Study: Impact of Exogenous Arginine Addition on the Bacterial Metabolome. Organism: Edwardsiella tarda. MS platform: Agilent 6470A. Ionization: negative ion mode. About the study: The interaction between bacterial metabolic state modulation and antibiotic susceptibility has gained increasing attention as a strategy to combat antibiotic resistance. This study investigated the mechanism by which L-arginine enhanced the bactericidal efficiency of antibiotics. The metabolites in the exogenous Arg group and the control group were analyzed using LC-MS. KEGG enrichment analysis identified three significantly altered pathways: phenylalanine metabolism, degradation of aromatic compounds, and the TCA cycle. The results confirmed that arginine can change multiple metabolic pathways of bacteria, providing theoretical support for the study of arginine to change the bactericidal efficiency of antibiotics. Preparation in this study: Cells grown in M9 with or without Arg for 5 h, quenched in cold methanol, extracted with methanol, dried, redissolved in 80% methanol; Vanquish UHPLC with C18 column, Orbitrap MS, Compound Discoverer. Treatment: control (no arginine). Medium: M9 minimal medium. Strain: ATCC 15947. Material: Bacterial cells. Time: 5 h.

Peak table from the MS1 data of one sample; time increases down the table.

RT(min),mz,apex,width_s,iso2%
8.68,132.941,1.8e6,20,-
8.68,991.502,1.7e6,8,-
8.68,535.241,1.7e6,3,-
8.68,144.990,6.7e5,11,-
8.69,450.331,5.9e6,6,-
8.69,450.184,3.3e6,6,-
8.69,279.163,7.9e5,4,-
8.69,505.280,7.5e5,8,-
8.69,1396.768,7.3e5,2,-
8.70,136.890,8.9e5,6,-
8.70,1376.793,6.9e5,4,-
8.71,134.893,2.7e6,5,-
8.71,448.414,2.5e6,5,-
8.71,241.216,1.6e6,4,-
8.71,515.289,1.1e6,3,-
8.71,140.010,9.1e5,5,-
8.71,590.272,8.1e5,4,-
8.72,196.037,5.5e6,6,-
8.72,449.631,2.4e6,5,-
8.72,214.048,2.3e6,5,-
8.72,1374.784,2.2e6,6,-
8.72,450.886,2.0e6,7,-
8.72,225.640,7.3e5,3,-
8.72,112.819,4.5e6,5,-
8.72,113.067,1.4e6,6,-
8.72,239.201,1.0e6,7,-
8.73,100.282,3.2e6,4,-
8.73,548.194,2.9e6,5,-
8.73,454.144,2.6e6,5,-
8.73,889.533,1.9e6,4,-
8.73,100.173,1.0e6,4,-
8.73,225.383,2.4e6,5,-
8.73,1375.787,1.4e6,6,-
8.73,564.257,1.2e6,8,-
8.73,225.390,1.0e6,5,-
8.73,225.634,9.3e5,5,-
8.73,100.394,9.1e5,3,-
8.74,524.298,2.6e6,4,-
8.74,509.269,1.4e6,6,-
8.75,906.512,4.5e6,4,-
8.75,116.344,1.3e6,3,-
8.75,421.225,4.0e6,4,-
8.75,494.290,2.2e6,6,-
8.75,249.149,1.8e6,4,-
8.75,1383.796,1.5e6,2,-
8.75,112.820,1.3e6,3,-
8.75,584.282,9.3e5,3,-
8.76,481.462,3.4e6,4,-
8.76,506.253,3.3e6,4,-
8.76,113.810,2.7e6,5,-
8.76,451.453,2.5e6,3,-
8.76,120.565,2.2e6,4,-
8.76,117.918,1.8e6,27,-
8.76,120.318,1.5e6,2,-
8.76,581.183,1.5e6,2,-
8.76,113.812,1.4e6,6,-
8.76,506.288,1.4e6,4,-
8.76,954.510,1.2e6,3,-
8.76,562.277,1.1e6,4,-
8.76,483.235,7.6e5,3,-
8.76,114.061,7.4e5,4,-
8.77,832.474,4.8e6,5,15
8.77,564.293,4.5e6,5,-
8.77,552.294,4.3e6,10,-
8.77,120.317,3.4e6,5,-
8.77,275.168,2.7e6,5,-
8.77,662.272,1.6e6,6,-
8.77,603.341,1.6e6,4,-
8.77,566.271,1.5e6,5,-
8.77,537.294,1.5e6,4,-
8.77,479.239,1.3e6,7,-
8.77,598.298,1.2e6,4,-
8.77,120.567,1.2e6,5,-
8.77,722.213,9.9e5,2,-
8.77,115.896,6.5e5,14,-
8.78,549.244,5.0e6,4,-
8.78,1297.763,2.3e6,3,-
8.78,509.251,2.0e6,5,-
8.78,105.350,1.7e6,3,-
8.79,568.287,2.6e6,4,-
8.79,936.459,1.8e6,4,-
8.79,269.212,8.3e5,4,-
8.79,448.248,8.2e5,7,-
8.80,394.703,2.2e6,2,-
8.80,419.221,2.2e6,7,-
8.80,851.469,1.5e6,2,-
8.80,108.768,7.7e5,4,-
8.80,130.915,6.4e5,14,-
8.80,144.990,6.4e5,3,-
8.80,569.335,4.9e6,5,-
8.80,561.295,4.4e6,6,-
8.80,877.486,2.9e6,4,-
8.80,523.229,2.1e6,4,-
8.80,105.350,1.4e6,3,-
8.80,130.928,9.4e5,10,-
8.80,1264.698,7.7e5,3,-
8.81,435.251,4.2e6,19,-
8.81,522.282,3.7e6,4,-
8.81,550.313,1.8e6,4,-
8.81,820.476,1.7e6,6,-
